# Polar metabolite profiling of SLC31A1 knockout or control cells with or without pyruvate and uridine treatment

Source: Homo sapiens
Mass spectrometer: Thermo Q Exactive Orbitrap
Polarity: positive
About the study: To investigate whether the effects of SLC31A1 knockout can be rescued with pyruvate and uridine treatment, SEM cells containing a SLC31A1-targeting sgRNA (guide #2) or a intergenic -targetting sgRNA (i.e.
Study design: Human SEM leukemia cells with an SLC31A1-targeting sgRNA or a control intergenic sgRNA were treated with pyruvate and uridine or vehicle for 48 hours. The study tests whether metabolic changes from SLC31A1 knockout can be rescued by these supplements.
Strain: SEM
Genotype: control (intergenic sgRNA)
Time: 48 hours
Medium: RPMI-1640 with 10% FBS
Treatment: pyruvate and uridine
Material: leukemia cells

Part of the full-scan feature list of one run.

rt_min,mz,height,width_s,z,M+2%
9.95,421.108,5.6e4,57,-,-
9.95,383.117,5.5e4,21,-,-
9.95,152.016,5.1e4,16,-,-
9.95,332.097,5.1e4,24,-,-
9.95,202.180,4.1e4,13,-,-
9.95,146.045,3.8e4,9,-,-
9.98,630.066,3.6e5,18,1,-
9.98,233.065,3.0e5,15,-,-
9.98,215.055,2.4e5,13,-,-
9.98,338.118,1.7e5,62,-,-
9.98,166.050,8.1e4,27,-,-
9.98,279.090,8.0e4,28,-,-
9.98,157.133,7.5e4,448,-,-
9.98,508.149,6.0e4,10,-,-
9.98,234.061,5.7e4,53,-,-
9.98,407.116,5.6e4,19,-,-
9.98,301.066,5.1e4,12,-,-
10.00,260.076,3.5e5,54,1,-
10.00,296.096,2.8e5,71,-,-
10.00,325.075,2.4e5,24,-,-
10.00,112.039,1.6e5,44,-,-
10.00,392.117,1.4e5,41,-,-
10.00,757.080,1.2e5,12,-,-
10.00,251.088,7.6e4,19,-,-
10.00,422.128,7.6e4,27,-,-
10.00,371.059,5.5e4,24,-,-
10.00,159.029,4.6e4,13,-,-
10.03,239.066,1.5e5,31,-,-
10.03,295.112,1.3e5,43,-,-
10.03,615.149,1.2e5,13,-,-
10.03,285.071,1.0e5,15,-,-
10.03,595.112,8.3e4,21,-,-
10.03,359.107,7.8e4,30,-,-
10.03,351.091,7.2e4,51,-,-
10.03,255.064,7.1e4,9,-,-
10.03,274.092,3.5e4,7,-,-
10.05,324.091,3.3e5,38,-,-
10.05,129.018,2.7e5,26,-,-
10.05,173.056,1.6e5,37,-,-
10.05,276.118,1.2e5,22,-,-
10.05,658.024,1.1e5,15,1,-
10.05,307.076,9.9e4,18,-,-
10.05,177.066,7.6e4,30,-,-
10.05,490.139,7.0e4,26,-,-
10.05,309.092,4.9e4,15,-,-
10.05,351.042,4.8e4,17,-,-
10.05,313.051,4.3e4,11,-,-
10.08,232.081,3.2e5,42,-,-
10.08,226.056,1.3e5,12,-,-
10.08,396.112,8.2e4,86,-,-
10.08,129.066,5.7e4,45,-,-
10.08,187.071,5.6e4,12,-,-
10.08,258.080,5.3e4,13,-,-
10.08,386.118,4.9e4,20,-,-
10.08,132.102,4.1e4,15,-,-
10.10,231.011,2.5e5,14,-,-
10.10,439.018,1.3e5,12,-,-
10.10,414.075,1.2e5,15,-,-
10.10,244.045,9.1e4,17,-,-
10.10,270.058,6.1e4,9,-,-
10.10,381.101,5.9e4,18,-,-
10.10,247.056,4.8e4,15,-,-
10.10,349.134,4.7e4,9,-,-
10.13,164.055,1.1e5,42,-,-
10.13,247.166,7.9e4,226,-,-
10.13,235.092,6.4e4,20,-,-
10.13,425.092,6.3e4,59,-,-
10.13,379.133,6.2e4,26,-,-
10.13,412.107,5.8e4,20,-,-
10.13,362.107,5.2e4,60,-,-
10.13,172.060,4.2e4,35,-,-
10.13,176.055,4.0e4,14,-,-
10.13,176.092,3.8e4,12,-,-
10.13,188.092,3.7e4,14,-,-
10.15,444.133,2.2e5,57,1,-
10.15,248.124,1.8e5,14,-,-
10.15,206.066,1.1e5,41,-,-
10.15,249.045,8.6e4,12,-,-
10.15,349.053,7.5e4,8,-,-
10.15,137.046,5.7e4,11,-,-
10.15,252.993,4.6e4,15,-,-
10.15,386.128,4.5e4,18,-,-
10.15,114.055,4.3e4,27,-,-
10.15,377.117,4.2e4,18,-,-
10.15,216.050,4.0e4,15,-,-
10.15,207.124,3.4e4,18,-,-
10.18,363.052,1.9e5,18,-,-
10.18,353.107,1.2e5,30,-,-
10.18,236.076,9.6e4,62,-,-
10.18,209.003,9.0e4,20,-,-
10.18,381.041,7.9e4,21,-,-
10.18,201.087,5.8e4,32,-,-
10.18,146.165,5.6e4,38,-,-
10.18,315.070,4.9e4,29,-,-
10.18,360.092,4.6e4,68,-,-
10.18,376.133,4.6e4,20,-,-
10.18,417.063,4.1e4,20,-,-
10.18,159.149,3.9e4,20,-,-
10.18,168.085,3.7e4,29,-,-
10.18,317.086,3.6e4,21,-,-
10.20,358.097,2.3e5,29,-,-
10.20,264.071,1.9e5,41,-,-
10.20,204.050,1.7e5,15,-,-
10.20,529.082,5.6e4,24,-,-
10.20,405.099,5.0e4,45,-,-
10.20,290.098,4.5e4,20,-,-
10.20,267.090,4.5e4,29,-,-
10.20,172.116,3.7e4,15,-,-
10.23,246.061,1.5e5,41,-,-
10.23,401.070,1.4e5,23,-,-
10.23,332.060,8.9e4,52,-,-
10.23,388.143,7.6e4,26,-,-
10.23,88.112,6.7e4,112,-,-
10.23,207.061,5.6e4,61,-,-
10.23,142.050,5.2e4,67,-,-
10.23,314.134,5.0e4,30,-,-
10.23,404.059,4.8e4,6,-,-
10.23,421.095,4.7e4,36,-,-
10.23,217.082,4.3e4,29,-,-
10.23,250.111,3.8e4,11,-,-
10.25,433.094,2.1e5,36,-,-
10.25,221.077,1.7e5,12,-,-
10.25,262.103,7.7e4,29,-,-
10.25,390.063,6.4e4,41,-,-
10.25,165.113,5.8e4,276,-,-
10.25,250.056,4.9e4,21,-,-
10.25,399.102,4.4e4,9,-,-
10.25,488.002,4.3e4,14,-,-
10.25,416.139,4.0e4,39,-,-
10.25,203.066,3.7e4,12,-,-
10.25,211.024,3.0e4,9,-,-
10.25,79.029,2.9e4,9,-,-
10.28,314.107,2.6e5,44,-,-
10.31,391.086,3.5e5,35,1,-
10.31,368.080,1.0e5,59,-,-
10.31,172.024,9.7e4,23,-,-
10.31,335.096,9.2e4,47,-,-
10.31,140.034,4.2e4,42,-,-
10.33,482.113,8.1e4,26,-,-
10.33,163.133,4.2e4,23,-,-
10.33,393.289,4.0e4,17,-,-
10.36,390.102,1.2e5,46,-,-
10.36,346.039,1.2e5,12,-,-
10.36,112.050,1.2e5,15,-,-
10.36,327.070,4.8e4,52,-,-
10.38,304.102,4.8e4,14,-,-
10.41,263.123,2.6e5,14,-,-
10.41,335.073,2.5e5,12,-,-
10.41,248.087,5.5e4,18,-,-
10.41,322.112,4.9e4,14,-,-
10.41,170.117,4.1e4,11,-,-
10.41,158.045,3.7e4,24,-,-
10.41,116.107,3.3e4,12,-,-
10.41,338.107,3.3e4,11,-,-
10.41,185.165,3.1e4,11,-,-
10.43,369.052,2.9e5,14,1,-
10.43,442.118,1.7e5,52,-,-
10.43,385.086,6.8e4,17,-,-
10.43,618.146,6.7e4,12,-,-
10.43,354.102,6.3e4,46,-,-
10.43,340.122,5.4e4,17,-,-
10.43,285.093,4.6e4,12,-,-
10.46,273.072,2.8e5,14,-,-
10.46,489.084,1.4e5,15,-,-
10.46,209.077,7.0e4,59,-,-
10.46,474.097,4.8e4,8,-,-
10.46,290.145,4.5e4,6,-,-
10.46,485.053,4.2e4,8,-,-
10.46,210.197,4.1e4,27,-,-
10.46,359.108,4.1e4,11,-,-
10.46,385.026,4.1e4,8,-,-
10.46,468.133,3.8e4,11,-,-
10.46,404.128,3.7e4,6,-,-
10.48,345.041,1.9e5,15,-,-
10.48,431.078,1.5e5,35,-,-
10.48,484.128,1.5e5,21,-,-
10.48,430.106,6.8e4,18,-,-
10.48,540.156,6.5e4,23,-,-
10.48,314.087,5.5e4,18,-,-
10.51,223.075,3.6e5,12,-,-
10.51,370.133,1.8e5,15,-,-
10.51,408.112,1.8e5,49,-,-
10.51,317.047,1.1e5,30,-,-
10.51,389.069,9.4e4,71,-,-
10.51,378.101,7.9e4,73,-,-
10.51,363.031,7.7e4,15,-,-
10.51,476.114,5.1e4,12,-,-
10.51,232.042,4.5e4,11,-,-
10.51,404.059,4.5e4,11,-,-
10.51,453.086,4.2e4,15,-,-
10.51,482.149,4.1e4,15,-,-
10.51,150.055,3.7e4,18,-,-
10.51,490.139,3.7e4,9,-,-
10.53,227.055,2.5e5,14,-,-
10.53,289.054,1.8e5,63,-,-
10.53,184.048,1.7e5,14,-,-
10.53,424.107,1.3e5,66,-,-
10.53,415.084,1.1e5,15,-,-
10.53,440.102,9.5e4,30,-,-
10.53,366.101,6.3e4,73,-,-
10.53,399.103,5.7e4,11,-,-
10.53,417.113,5.3e4,6,-,-
10.53,360.054,4.9e4,20,-,-
10.53,290.087,4.7e4,64,-,-
10.53,429.061,4.0e4,14,-,-
10.53,505.118,4.0e4,23,-,-
10.53,234.097,3.7e4,17,-,-
10.53,460.129,3.5e4,23,-,-
10.56,318.092,2.4e5,14,-,-
10.56,274.056,1.9e5,24,-,-
10.56,306.081,1.2e5,66,-,-
10.56,200.055,8.8e4,20,-,-
10.56,318.080,7.7e4,61,-,-
10.56,184.082,7.6e4,17,-,-
10.56,362.069,5.8e4,9,-,-
10.56,284.097,5.6e4,73,-,-
10.56,449.103,5.6e4,43,-,-
10.56,423.123,4.9e4,64,-,-
10.56,302.097,4.7e4,17,-,-
10.56,299.037,4.4e4,23,-,-
10.56,320.097,4.4e4,11,-,-
10.56,346.056,4.0e4,14,-,-
10.56,598.140,3.9e4,12,-,-
10.56,405.063,3.2e4,17,-,-
10.58,304.065,3.0e5,24,1,-
10.58,261.071,2.6e5,12,-,-
10.58,276.071,2.5e5,41,-,-
10.58,305.049,2.0e5,23,-,-
10.58,312.092,1.6e5,38,-,-
10.58,348.055,1.6e5,15,-,-
10.58,259.045,1.5e5,27,-,-
10.58,361.075,7.2e4,53,-,-
10.58,287.039,7.1e4,32,-,-
10.58,208.045,6.9e4,46,-,-
10.58,300.092,6.7e4,46,-,-
10.58,388.029,6.5e4,11,-,-
10.58,377.070,6.4e4,102,-,-
10.58,205.082,6.3e4,18,-,-
10.58,211.024,5.3e4,14,-,-
10.58,677.086,4.8e4,29,-,-
10.58,402.112,4.8e4,20,-,-
10.58,403.097,4.4e4,20,-,-
10.58,359.059,3.3e4,17,-,-
10.58,209.044,3.1e4,9,-,-
10.61,350.070,2.4e5,62,-,-
10.61,319.063,2.1e5,41,-,-
10.61,426.123,2.1e5,88,1,-
10.61,261.060,2.0e5,24,-,-
10.61,167.034,1.6e5,20,-,-
10.61,252.993,1.4e5,21,-,-
10.61,301.052,1.3e5,17,-,-
10.61,334.076,1.3e5,24,-,-
10.61,282.081,1.3e5,17,-,-
10.61,213.039,1.3e5,21,-,-
10.61,365.105,1.2e5,30,-,-
10.61,373.074,1.1e5,68,-,-
10.61,271.044,1.1e5,47,-,-
10.61,310.076,9.8e4,72,-,-
10.61,476.033,9.1e4,9,-,-
10.61,185.044,7.0e4,24,-,-
10.61,348.091,6.8e4,86,-,-
10.61,139.039,6.2e4,49,-,-
10.61,247.044,5.5e4,8,-,-
10.61,392.968,4.5e4,11,-,-
10.61,323.060,4.3e4,17,-,-
10.61,376.084,4.2e4,23,-,-
10.61,480.133,4.0e4,98,-,-
10.61,584.142,3.9e4,42,-,-
10.61,496.110,3.8e4,15,-,-
10.61,229.034,3.6e4,15,-,-
10.61,259.056,3.4e4,9,-,-
10.63,275.040,3.2e5,17,1,-
10.63,411.112,2.8e5,35,-,-
10.63,339.102,2.4e5,41,-,-
10.63,219.050,2.4e5,14,-,-
10.63,367.096,2.1e5,61,1,-
10.63,338.071,1.9e5,27,-,-
10.63,447.017,1.8e5,12,-,-
10.63,441.065,1.5e5,14,-,-
10.63,279.070,1.4e5,46,-,-
10.63,277.055,1.4e5,41,-,-
10.63,265.055,1.3e5,12,-,-
10.63,448.119,1.1e5,35,-,-
10.63,201.039,1.1e5,20,-,-
10.63,403.084,9.9e4,59,-,-
10.63,225.039,8.8e4,15,-,-
10.63,383.117,8.4e4,38,-,-
10.63,246.985,7.8e4,33,-,-
10.63,345.080,7.5e4,67,-,-
10.63,458.022,7.3e4,9,-,-
10.63,173.044,6.0e4,17,-,-
10.63,286.055,6.0e4,65,-,-
10.63,486.125,5.6e4,23,-,-
10.63,313.051,5.2e4,17,-,-
10.63,241.033,4.8e4,8,-,-
10.63,367.069,3.8e4,8,-,-
10.63,170.045,3.4e4,14,-,-
10.66,245.065,9.3e4,86,-,-
10.66,200.040,8.1e4,20,-,-
10.66,137.023,5.6e4,27,-,-
10.66,303.070,5.4e4,70,-,-
10.66,295.084,5.1e4,36,-,-
10.66,388.086,4.9e4,110,-,-
10.69,313.066,1.4e5,21,-,-
10.69,349.086,1.3e5,24,-,-
10.69,428.072,7.2e4,12,-,-
10.69,396.092,6.0e4,14,-,-
10.69,273.037,5.0e4,8,-,-
10.69,316.065,5.0e4,119,-,-
10.69,389.081,4.9e4,11,-,-
10.69,168.011,4.5e4,29,-,-
10.69,215.066,4.3e4,35,-,-
10.69,216.050,4.1e4,29,-,-
10.69,506.112,3.7e4,15,-,-
10.71,128.034,2.1e5,20,-,-
10.71,387.063,1.4e5,29,-,-
10.71,258.061,1.4e5,35,-,-
10.71,331.076,1.2e5,24,-,-
10.71,214.091,7.7e4,99,-,-
10.71,241.067,5.9e4,37,-,-
10.71,195.029,4.9e4,20,-,-
10.71,309.092,4.5e4,11,-,-
10.71,455.121,3.6e4,9,-,-
10.74,589.042,3.2e5,14,1,-
10.74,141.018,3.2e5,14,-,-
10.74,295.065,2.5e5,14,-,-
10.74,746.094,8.7e4,12,-,-
10.74,317.060,7.1e4,18,-,-
10.74,464.100,6.7e4,14,-,-
10.74,387.033,6.4e4,26,-,-
10.74,734.057,3.7e4,8,-,-
10.74,150.055,3.3e4,9,-,-
10.76,567.059,1.4e5,14,-,-
10.76,155.034,1.1e5,23,-,-
10.76,405.112,7.4e4,70,-,-
10.76,116.107,3.9e4,40,-,-
10.79,381.081,2.2e5,24,-,-
10.79,391.043,1.3e5,14,-,-
10.79,231.050,1.1e5,24,-,-
10.79,381.102,9.0e4,69,-,-
10.79,358.133,6.6e4,9,-,-
10.79,431.092,4.3e4,46,-,-
10.79,171.186,4.2e4,201,-,-
10.79,458.130,4.0e4,6,-,-
10.79,286.076,3.6e4,20,-,-
10.79,347.095,3.5e4,18,-,-
10.81,97.028,3.7e5,17,-,-
10.81,363.091,2.4e5,61,-,-
10.81,508.002,2.3e5,18,-,-
10.81,97.027,1.8e5,17,-,-
10.81,529.971,7.9e4,17,-,-
10.81,597.999,7.0e4,20,-,-
10.81,292.982,6.9e4,12,-,-
10.81,993.040,6.3e4,9,-,-
10.81,988.085,5.3e4,8,-,-
10.81,450.066,4.7e4,31,-,-
10.81,398.071,4.6e4,40,-,-
10.81,315.070,4.0e4,21,-,-
10.81,152.071,2.9e4,12,-,-
10.84,809.006,3.5e5,11,1,-
10.84,830.989,1.4e5,12,-,-
10.84,335.071,1.4e5,14,-,-
10.84,826.033,1.4e5,11,-,-
10.84,634.996,1.4e5,15,1,-
10.84,463.107,1.1e5,40,-,-
10.84,442.964,8.2e4,18,-,-
10.84,523.129,7.2e4,47,-,-
10.84,274.971,7.0e4,12,-,-
10.84,464.974,6.9e4,15,-,-
10.84,227.066,5.6e4,21,-,-
10.84,321.081,5.5e4,53,-,-
10.84,307.032,5.5e4,11,-,-
10.84,113.035,4.9e4,14,-,-
10.84,399.103,4.5e4,12,-,-
10.84,178.950,4.1e4,9,-,-
10.84,769.076,3.8e4,8,-,-
10.84,524.955,3.8e4,12,-,-
10.84,135.055,3.3e4,14,-,-
10.86,468.004,3.2e5,17,1,15
10.86,280.066,1.3e5,17,-,-
10.86,480.097,1.1e5,18,-,-
10.86,448.972,7.5e4,23,-,-
10.86,292.066,6.5e4,55,-,-
10.86,570.996,6.1e4,18,-,-
10.86,486.015,6.0e4,14,-,-
10.86,311.108,5.7e4,26,-,-
10.86,337.019,4.7e4,12,-,-
10.86,404.980,3.9e4,9,-,-
10.89,463.071,2.4e5,15,1,-
10.89,363.066,5.5e4,18,-,-
10.89,297.060,3.7e4,30,-,-
10.89,290.268,3.4e4,26,-,-
10.89,482.001,3.2e4,11,-,-
10.91,164.055,1.1e5,14,-,-
10.91,338.003,8.7e4,14,-,-
10.91,768.059,7.7e4,11,-,-
10.91,485.053,7.4e4,18,-,-
10.91,134.045,6.1e4,15,-,-
10.94,152.057,2.6e5,14,-,-
10.94,177.051,7.3e4,12,-,-
